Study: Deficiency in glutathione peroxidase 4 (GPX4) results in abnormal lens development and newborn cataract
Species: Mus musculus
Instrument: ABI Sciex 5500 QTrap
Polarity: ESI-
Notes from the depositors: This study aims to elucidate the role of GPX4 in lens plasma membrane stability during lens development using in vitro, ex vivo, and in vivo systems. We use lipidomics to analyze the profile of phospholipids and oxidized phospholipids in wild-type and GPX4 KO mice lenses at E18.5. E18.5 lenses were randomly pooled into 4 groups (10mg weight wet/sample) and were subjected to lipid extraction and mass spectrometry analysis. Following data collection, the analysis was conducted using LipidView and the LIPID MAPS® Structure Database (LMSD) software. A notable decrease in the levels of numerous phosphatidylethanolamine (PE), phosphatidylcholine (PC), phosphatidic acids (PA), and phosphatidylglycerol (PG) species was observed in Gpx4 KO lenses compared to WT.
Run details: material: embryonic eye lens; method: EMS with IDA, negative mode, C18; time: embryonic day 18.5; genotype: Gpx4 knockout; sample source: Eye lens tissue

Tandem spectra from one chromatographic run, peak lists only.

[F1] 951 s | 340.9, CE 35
m/z (Th), intensity
238.5, 100
280.5, 53
196.3, 42
300.4, 20
320.3, 15
236.1, 13
154.2, 7
216.5, 6
298.3, 4
260.4, 4

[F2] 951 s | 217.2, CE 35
m/z (Th), intensity
156.3, 100
196.3, 51
152.3, 28
196.7, 18
170.2, 12
176.3, 12
148.4, 12
126.5, 10
154.9, 9
172.3, 7
174.6, 7
120.2, 7
188.5, 6
108.4, 6
173.1, 5

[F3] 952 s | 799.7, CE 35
m/z (Th), intensity
799.4, 100
371.4, 6
457.6, 5
759.7, 5
478.4, 4
593.5, 4
699.9, 4
739.7, 4
779.7, 4
573.5, 3
575.6, 3
503.3, 3
445.3, 3
535.5, 3
328.5, 3
399.3, 3
378.3, 2
513.6, 2
515.6, 2
405.5, 2
408.4, 2
547.6, 2
553.7, 2
391.5, 2
347.0, 2
511.1, 2
340.3, 1
382.2, 1

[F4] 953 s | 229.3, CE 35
m/z (Th), intensity
208.3, 100
229.3, 93
188.4, 82
168.3, 74
184.5, 65
182.7, 63
141.0, 37
167.4, 33
166.5, 30
112.6, 21
180.7, 21
200.5, 21
142.3, 18
160.1, 18
140.2, 16
170.4, 14
180.3, 12
160.9, 7

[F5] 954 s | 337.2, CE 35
m/z (Th), intensity
316.4, 100
232.2, 42
276.4, 36
296.5, 34
212.2, 26
292.6, 22
204.3, 22
256.4, 17
252.4, 16
192.5, 15
230.4, 15
220.4, 13
268.4, 13
248.5, 12
294.2, 11
205.3, 8
210.5, 8
184.9, 6
186.4, 6
190.3, 6
250.2, 6

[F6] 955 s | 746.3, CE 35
m/z (Th), intensity
254.6, 100
282.6, 66
746.1, 44
475.7, 42
705.7, 39
725.7, 39
352.6, 34
410.2, 30
435.6, 28
507.6, 25
374.1, 22
485.4, 22
495.5, 22
313.5, 19
324.4, 19
343.4, 19
345.3, 19
471.5, 17
746.6, 17
327.3, 16
337.2, 16
359.2, 16
370.3, 16
430.5, 16
451.5, 16
500.4, 16
599.7, 16
686.5, 16

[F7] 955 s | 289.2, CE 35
m/z (Th), intensity
268.4, 100
204.4, 99
248.3, 84
228.4, 75
289.4, 38
242.6, 37
184.4, 30
232.1, 28
182.3, 27
224.4, 26
220.3, 21
162.2, 20
200.2, 18
221.6, 18
116.3, 16
198.2, 15
132.3, 14
170.3, 12
156.7, 10
269.1, 10
242.3, 8
245.9, 8
226.3, 6
146.1, 4

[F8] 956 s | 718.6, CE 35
m/z (Th), intensity
254.6, 100
718.7, 34
314.4, 24
446.5, 21
494.4, 17
340.3, 16
434.4, 15
454.5, 13
358.4, 12
405.5, 12
578.4, 12
579.8, 11
376.5, 11
534.6, 10
406.3, 10
479.9, 10
558.7, 10
370.1, 9
638.5, 9
574.6, 8
350.6, 8
410.2, 8
482.6, 8
480.8, 8
552.6, 8
594.5, 8
658.7, 8
281.7, 7

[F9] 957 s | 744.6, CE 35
m/z (Th), intensity
254.7, 100
280.5, 62
744.5, 43
450.6, 26
560.4, 25
684.9, 20
344.6, 19
540.7, 18
371.6, 15
520.6, 15
564.6, 15
402.5, 14
578.4, 13
308.3, 12
479.8, 12
524.5, 11
281.9, 10
490.4, 10
600.5, 10
396.4, 9
658.7, 9
584.5, 8
604.6, 8
342.5, 8
370.2, 8
412.3, 7
416.6, 7
426.3, 6

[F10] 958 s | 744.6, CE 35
m/z (Th), intensity
744.7, 100
254.5, 78
280.7, 62
520.5, 41
281.8, 30
334.6, 26
644.6, 26
488.5, 23
398.4, 22
477.5, 22
458.5, 20
344.3, 19
422.2, 19
724.6, 19
540.5, 18
535.4, 17
618.6, 17
480.3, 16
500.3, 16
600.8, 16
596.6, 14
744.2, 14
479.7, 13
528.7, 13
536.4, 13
342.5, 11
474.7, 10
350.5, 9

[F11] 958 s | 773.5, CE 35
m/z (Th), intensity
773.2, 100
280.6, 73
281.6, 54
709.5, 51
464.4, 43
308.6, 39
282.4, 36
362.5, 30
469.7, 30
330.4, 29
444.5, 29
753.8, 29
417.4, 26
472.7, 26
548.5, 26
613.8, 26
653.7, 23
713.1, 23
341.5, 21
378.2, 21
733.5, 21
309.7, 20
408.6, 20
478.5, 20
482.0, 20
673.6, 20
283.4, 19
404.4, 19

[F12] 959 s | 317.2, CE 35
m/z (Th), intensity
256.4, 100
296.5, 95
232.3, 80
276.4, 78
274.3, 52
228.5, 39
210.7, 31
192.2, 30
230.3, 30
252.3, 27
164.3, 24
212.4, 21
204.4, 20
236.4, 20
208.6, 18
248.4, 18
272.4, 13
165.0, 13
168.2, 12
166.6, 11
254.4, 11
180.1, 10
213.1, 9
266.3, 8
298.2, 7
233.3, 6
190.2, 4
258.3, 4
